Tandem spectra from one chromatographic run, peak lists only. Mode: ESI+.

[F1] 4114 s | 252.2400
Big peaks [>40%]: m/z 180.232
Mid-size peaks [10-40%]: m/z 153.159 140.154 138.141
Small peaks [<10%]: m/z 195.235 155.192

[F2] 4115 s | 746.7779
Big peaks [>40%]: m/z 729.974 606.840 553.780
Mid-size peaks [10-40%]: m/z 728.978 552.803 184.108
Small peaks [<10%]: m/z 730.917 711.951 691.858 687.960 605.767

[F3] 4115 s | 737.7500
Big peaks [>40%]: m/z 719.950 681.759
Mid-size peaks [10-40%]: m/z 720.900 719.138 702.997 701.947 679.867 674.951 606.843
Small peaks [<10%]: m/z 678.828 667.832 653.796 611.836 569.718 481.753 480.757

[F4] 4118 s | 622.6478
Big peaks [>40%]: m/z 622.643 323.331 267.268
Mid-size peaks [10-40%]: m/z 300.326
Small peaks [<10%]: m/z 604.633 356.389 300.290 295.300 282.316

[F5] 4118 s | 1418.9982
Big peaks [>40%]: m/z 1401.680 1400.924 871.850 843.646
Mid-size peaks [10-40%]: m/z 1402.730 1382.610 1359.835 1301.034 1276.416 1113.831 867.326 858.909 857.948 854.727 844.795 825.834 814.977 574.084

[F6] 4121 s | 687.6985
Big peaks [>40%]: m/z 669.906
Mid-size peaks [10-40%]: m/z 668.911 651.890 629.855 627.854 555.841 554.803 319.333
Small peaks [<10%]: m/z 631.808 613.850 603.849 589.809 585.808 571.819 561.738 556.797 547.718 519.665

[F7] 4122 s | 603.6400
Big peaks [>40%]: m/z 585.869
Mid-size peaks [10-40%]: m/z 586.851 584.926 545.805 529.848
Small peaks [<10%]: m/z 577.010 567.820 561.984 547.796 519.804 481.766 477.692 449.709 266.332 151.159

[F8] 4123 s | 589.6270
Big peaks [>40%]: m/z 571.711
Mid-size peaks [10-40%]: m/z 572.783
Small peaks [<10%]: m/z 553.691 533.710 519.672 505.875 477.676 463.722 435.662 421.654 151.101 137.145

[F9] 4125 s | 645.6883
Big peaks [>40%]: m/z 627.859
Small peaks [<10%]: m/z 628.812 626.857 609.909 603.684 589.835 587.831 585.875 561.772 519.763 477.671 435.656

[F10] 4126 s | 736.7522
Big peaks [>40%]: m/z 719.956 718.885 673.982
Mid-size peaks [10-40%]: m/z 701.969 700.928 678.921
Small peaks [<10%]: m/z 703.082 681.743 680.908 676.929 666.056 663.141 610.622 480.772 424.845 421.651 369.449 184.150

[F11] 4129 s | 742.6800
Big peaks [>40%]: m/z 724.989 723.974 525.716 524.716 497.676 496.691
Mid-size peaks [10-40%]: m/z 683.994 523.754 495.664
Small peaks [<10%]: m/z 725.924 686.835 686.039 684.936 601.764 553.743 552.719 440.659

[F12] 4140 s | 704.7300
Big peaks [>40%]: m/z 687.877 686.929
Mid-size peaks [10-40%]: m/z 685.983 648.831
Small peaks [<10%]: m/z 668.961 646.840 563.738 365.445 364.382 184.147

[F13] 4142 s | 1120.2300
Big peaks [>40%]: m/z 568.629 567.626 566.622 554.613 553.610 552.607
Mid-size peaks [10-40%]: m/z 297.334 296.331
Small peaks [<10%]: m/z 549.618 548.610 535.596 254.285

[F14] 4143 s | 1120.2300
Big peaks [>40%]: m/z 568.845 567.846 566.851 554.811 553.822 552.828

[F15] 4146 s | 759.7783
Big peaks [>40%]: m/z 741.949
Mid-size peaks [10-40%]: m/z 713.991 703.860 184.067
Small peaks [<10%]: m/z 742.895 741.000 727.961 723.980 702.928 503.344 185.131

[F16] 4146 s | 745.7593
Big peaks [>40%]: m/z 728.006 689.885
Mid-size peaks [10-40%]: m/z 727.149 604.770
Small peaks [<10%]: m/z 714.003 710.063 688.930 687.944 686.014 603.948

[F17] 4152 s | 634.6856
Big peaks [>40%]: m/z 617.834 616.890 606.897
Mid-size peaks [10-40%]: m/z 599.901 598.920 536.793

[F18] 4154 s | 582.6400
Big peaks [>40%]: m/z 564.011
Small peaks [<10%]: m/z 353.665

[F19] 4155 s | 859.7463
Big peaks [>40%]: m/z 842.173
Mid-size peaks [10-40%]: m/z 843.109 841.171 804.073 803.142 802.037 799.878 674.823
Small peaks [<10%]: m/z 828.156 824.055 814.171 812.001 786.133 733.891 719.020 691.590 591.863 521.798

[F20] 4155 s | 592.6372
Big peaks [>40%]: m/z 574.898
Mid-size peaks [10-40%]: m/z 573.842

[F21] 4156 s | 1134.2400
Big peaks [>40%]: m/z 582.645 581.641 580.639 554.614 553.611 552.607

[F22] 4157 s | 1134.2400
Big peaks [>40%]: m/z 582.820 581.850 580.867 554.829 553.825 552.862

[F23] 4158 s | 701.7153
Big peaks [>40%]: m/z 683.965
Mid-size peaks [10-40%]: m/z 583.879
Small peaks [<10%]: m/z 684.930 682.996 665.871 656.019 645.956 643.879 617.890 584.932 582.916 561.846 547.702 519.624 505.713 491.693 463.726 323.389

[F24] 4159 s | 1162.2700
Big peaks [>40%]: m/z 582.645 581.641 580.639

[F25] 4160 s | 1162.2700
Big peaks [>40%]: m/z 582.818 581.859 580.916

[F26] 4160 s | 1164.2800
Big peaks [>40%]: m/z 583.648 582.645 581.642
Mid-size peaks [10-40%]: m/z 584.651 580.638

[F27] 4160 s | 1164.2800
Big peaks [>40%]: m/z 583.880 582.878 581.906
Mid-size peaks [10-40%]: m/z 584.877 580.926

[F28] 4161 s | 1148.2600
Big peaks [>40%]: m/z 582.810 581.862 580.839 568.826 567.816 566.821

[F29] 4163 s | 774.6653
Big peaks [>40%]: m/z 580.867
Mid-size peaks [10-40%]: m/z 757.074
Small peaks [<10%]: m/z 756.053

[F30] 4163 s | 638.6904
Big peaks [>40%]: m/z 620.892
Mid-size peaks [10-40%]: m/z 621.857 620.126 582.667 328.724
Small peaks [<10%]: m/z 604.950 578.865 577.862 508.870 466.731 452.821 422.751 412.726 371.656 340.687 340.050

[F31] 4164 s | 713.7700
Big peaks [>40%]: m/z 582.645 581.641
Mid-size peaks [10-40%]: m/z 132.138
Small peaks [<10%]: m/z 580.638 133.141

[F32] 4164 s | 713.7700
Big peaks [>40%]: m/z 582.866 581.907
Mid-size peaks [10-40%]: m/z 580.909

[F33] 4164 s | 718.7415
Big peaks [>40%]: m/z 701.978
Mid-size peaks [10-40%]: m/z 701.043 577.764
Small peaks [<10%]: m/z 700.093 684.002 662.927

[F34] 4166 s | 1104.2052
Big peaks [>40%]: m/z 580.638 524.575
Mid-size peaks [10-40%]: m/z 552.607
Small peaks [<10%]: m/z 296.330

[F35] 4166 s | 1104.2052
Big peaks [>40%]: m/z 580.866 524.795
Mid-size peaks [10-40%]: m/z 552.842
Small peaks [<10%]: m/z 581.573 525.595

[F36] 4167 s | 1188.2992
Big peaks [>40%]: m/z 608.880 580.864
Mid-size peaks [10-40%]: m/z 607.987 581.849
Small peaks [<10%]: m/z 609.499 606.895 582.890

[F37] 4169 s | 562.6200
Big peaks [>40%]: m/z 352.716 324.655
Mid-size peaks [10-40%]: m/z 340.834 325.742 310.842
Small peaks [<10%]: m/z 353.675 341.896 313.696 282.734

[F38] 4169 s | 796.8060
Big peaks [>40%]: m/z 740.859
Mid-size peaks [10-40%]: m/z 779.079
Small peaks [<10%]: m/z 779.949 739.958 738.739 696.100 684.751 655.736 602.749 569.641 545.792 526.730 525.579 523.714

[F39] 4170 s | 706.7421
Big peaks [>40%]: m/z 689.969 689.016 671.968
Mid-size peaks [10-40%]: m/z 688.024 653.965 623.062
Small peaks [<10%]: m/z 672.951 671.092 633.031 184.191

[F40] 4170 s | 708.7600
Big peaks [>40%]: m/z 691.931 690.953 673.963 653.828
Mid-size peaks [10-40%]: m/z 689.959 673.022 663.823 662.953 655.935 647.918 624.005 203.227
Small peaks [<10%]: m/z 674.899 672.037 653.095 650.901 648.884 624.986

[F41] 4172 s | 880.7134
Big peaks [>40%]: m/z 864.002 863.175 600.773 599.713
Mid-size peaks [10-40%]: m/z 862.132 846.030 836.053 824.364 795.985 783.030 781.890 711.938 611.783 598.720 597.737 579.785 543.680 197.234

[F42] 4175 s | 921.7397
Big peaks [>40%]: m/z 905.062 904.181 580.926
Mid-size peaks [10-40%]: m/z 903.271 866.022 863.029 862.030 625.794 624.717 623.880 622.757 602.887 601.792 600.725 599.836 576.812 575.702 552.882

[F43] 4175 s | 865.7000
Big peaks [>40%]: m/z 865.697 197.081
Mid-size peaks [10-40%]: m/z 198.084
Small peaks [<10%]: m/z 196.073 109.101 95.085

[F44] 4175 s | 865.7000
Big peaks [>40%]: m/z 848.038 833.912 198.101 197.105
Mid-size peaks [10-40%]: m/z 847.072 834.939 809.918 806.904 783.959 782.855 715.848 714.796 681.906 680.766 669.803 668.882 667.658 580.754

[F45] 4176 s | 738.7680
Big peaks [>40%]: m/z 720.980 607.888
Mid-size peaks [10-40%]: m/z 721.965 703.780 687.952 685.879 683.233 682.540 680.982 674.014 656.064 651.074 640.919 631.948 607.027 580.992 455.548
Small peaks [<10%]: m/z 702.903

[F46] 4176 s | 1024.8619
Big peaks [>40%]: m/z 561.703 464.471
Mid-size peaks [10-40%]: m/z 1007.176 784.865 714.749 686.786
Small peaks [<10%]: m/z 589.706 561.083 543.682 279.335

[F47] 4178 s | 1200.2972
Big peaks [>40%]: m/z 620.896
Mid-size peaks [10-40%]: m/z 1182.475 639.643 613.751 580.967
Small peaks [<10%]: m/z 1140.624 1124.519 641.836 621.838 597.736 595.694 585.792 553.052

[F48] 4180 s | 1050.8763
Big peaks [>40%]: m/z 587.715 464.516
Mid-size peaks [10-40%]: m/z 784.844 740.791 712.825
Small peaks [<10%]: m/z 1033.175 569.696

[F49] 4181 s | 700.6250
Big peaks [>40%]: m/z 683.803 582.851
Mid-size peaks [10-40%]: m/z 682.997 583.867 581.836
Small peaks [<10%]: m/z 681.908 580.855

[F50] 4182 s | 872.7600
Big peaks [>40%]: m/z 856.041
Mid-size peaks [10-40%]: m/z 855.147 838.090 603.811 601.777 600.837 577.742 576.755 575.743 574.753 573.714 549.780
Small peaks [<10%]: m/z 854.233 687.890 602.756 599.772 572.719 548.676

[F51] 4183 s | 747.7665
Big peaks [>40%]: m/z 730.020
Mid-size peaks [10-40%]: m/z 711.954 606.763
Small peaks [<10%]: m/z 730.990 729.160 720.151 692.040 688.006 551.849 184.040

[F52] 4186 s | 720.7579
Big peaks [>40%]: m/z 703.938 703.014
Mid-size peaks [10-40%]: m/z 702.029 685.954
Small peaks [<10%]: m/z 693.053 675.010 667.938 664.862 663.802 662.962 660.803 183.992

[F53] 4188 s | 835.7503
Big peaks [>40%]: m/z 723.582
Mid-size peaks [10-40%]: m/z 817.893 816.888 779.646 667.520 606.652 578.620 562.628 550.591 527.363 522.563 513.348 499.333 485.317 471.301 429.255
Small peaks [<10%]: m/z 579.624 443.270

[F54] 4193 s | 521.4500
Big peaks [>40%]: m/z 503.686 502.750 465.731 135.174
Mid-size peaks [10-40%]: m/z 504.740 286.290 111.126

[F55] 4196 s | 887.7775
Big peaks [>40%]: m/z 184.073
Mid-size peaks [10-40%]: m/z 633.542 631.528 509.579
Small peaks [<10%]: m/z 869.905 863.674 727.754 721.654 546.262 506.851 488.912 480.516 462.651 427.327 410.449 212.164 185.077 121.101

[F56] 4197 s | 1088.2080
Big peaks [>40%]: m/z 1070.272
Mid-size peaks [10-40%]: m/z 1071.316 1056.371 1030.305 1028.536 750.025 748.796 580.946 527.613 526.605 501.565 484.703
Small peaks [<10%]: m/z 1059.250 1058.287 1046.445 1012.258 830.920 750.951

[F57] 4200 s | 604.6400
Big peaks [>40%]: m/z 586.840
Mid-size peaks [10-40%]: m/z 585.816 576.879
Small peaks [<10%]: m/z 587.758 548.886 530.857

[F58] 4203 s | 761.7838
Big peaks [>40%]: m/z 184.073
Mid-size peaks [10-40%]: m/z 185.077

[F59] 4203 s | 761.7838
Big peaks [>40%]: m/z 744.000 184.112
Mid-size peaks [10-40%]: m/z 745.038 743.093 705.971 703.825
Small peaks [<10%]: m/z 733.977 726.078 702.103 690.055 648.916 591.925 591.043 185.202

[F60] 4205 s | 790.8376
Big peaks [>40%]: m/z 773.038 605.757
Mid-size peaks [10-40%]: m/z 774.004 772.085
Small peaks [<10%]: m/z 734.882

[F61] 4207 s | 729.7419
Big peaks [>40%]: m/z 711.999
Mid-size peaks [10-40%]: m/z 711.000
Small peaks [<10%]: m/z 693.982 673.928 672.013 645.822 631.838 603.796 589.840 575.874 561.788 547.736 533.653 519.798 505.723 491.669 391.448 390.448

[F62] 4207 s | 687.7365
Big peaks [>40%]: m/z 669.970
Mid-size peaks [10-40%]: m/z 668.992 629.880
Small peaks [<10%]: m/z 670.989 652.035 645.935 631.839 627.898 613.916 603.873 561.866 519.734 477.776 435.690 431.439

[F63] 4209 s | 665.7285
Big peaks [>40%]: m/z 647.929 646.982 609.559
Mid-size peaks [10-40%]: m/z 648.988 630.835 619.900 608.417

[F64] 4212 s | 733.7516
Big peaks [>40%]: m/z 715.991 714.966 677.873
Mid-size peaks [10-40%]: m/z 716.969 697.973 696.982 620.900 578.856 184.160
Small peaks [<10%]: m/z 706.144 689.055 687.066 676.929 675.918 675.146 674.050 619.863 481.693

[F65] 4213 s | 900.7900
Big peaks [>40%]: m/z 884.065 883.099
Mid-size peaks [10-40%]: m/z 603.756 602.746 601.769 600.749
Small peaks [<10%]: m/z 882.266 866.127 646.997 629.790 628.786 599.713 576.831

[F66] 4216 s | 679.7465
Big peaks [>40%]: m/z 324.334 323.331
Mid-size peaks [10-40%]: m/z 590.660
Small peaks [<10%]: m/z 661.698 595.659 594.655 591.663 356.389 259.206

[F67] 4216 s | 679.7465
Big peaks [>40%]: m/z 661.960 660.945
Mid-size peaks [10-40%]: m/z 662.929 595.920 594.863 591.995 590.983
Small peaks [<10%]: m/z 652.037 325.290

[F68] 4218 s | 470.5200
Big peaks [>40%]: m/z 470.519 358.395 357.392 340.386 339.381
Mid-size peaks [10-40%]: m/z 356.389 342.400 341.397 338.378

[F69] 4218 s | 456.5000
Big peaks [>40%]: m/z 302.332 301.329
Mid-size peaks [10-40%]: m/z 300.326
Small peaks [<10%]: m/z 340.385 339.382

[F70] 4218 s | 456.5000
Big peaks [>40%]: m/z 438.468 410.658 409.787 400.681 311.712
Mid-size peaks [10-40%]: m/z 401.420 386.811 385.662 384.428 382.694 379.385 370.409 354.865 341.731 325.895 310.375 272.228 251.993

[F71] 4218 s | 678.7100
Big peaks [>40%]: m/z 660.935 659.925
Mid-size peaks [10-40%]: m/z 661.891 324.049
Small peaks [<10%]: m/z 651.038 594.852 590.840

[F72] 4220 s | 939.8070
Big peaks [>40%]: m/z 827.751 184.073 151.149 123.117 109.101 102.128 97.102 95.085
Mid-size peaks [10-40%]: m/z 921.912 616.634 509.003 444.898 297.149 237.893 209.089 176.081 171.842 157.822

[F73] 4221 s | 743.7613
Big peaks [>40%]: m/z 726.015
Mid-size peaks [10-40%]: m/z 708.026
Small peaks [<10%]: m/z 725.139 697.983 687.939 686.026 673.932 659.959 645.881 617.883 589.903 575.870 547.840 533.765 491.576 463.735 435.654 295.368

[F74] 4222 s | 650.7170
Big peaks [>40%]: m/z 633.986 633.030
Small peaks [<10%]: m/z 631.870 301.202

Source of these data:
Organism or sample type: Homo sapiens
MS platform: LTQ Orbitrap Velos
Preparation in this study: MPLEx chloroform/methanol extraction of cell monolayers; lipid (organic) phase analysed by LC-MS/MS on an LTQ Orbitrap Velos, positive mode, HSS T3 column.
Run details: time: 24 h; method: lipidomics LC-MS/MS positive mode, HSS T3 column, LTQ Orbitrap Velos; treatment: mock infection; material: primary human airway epithelial cells
Dataset: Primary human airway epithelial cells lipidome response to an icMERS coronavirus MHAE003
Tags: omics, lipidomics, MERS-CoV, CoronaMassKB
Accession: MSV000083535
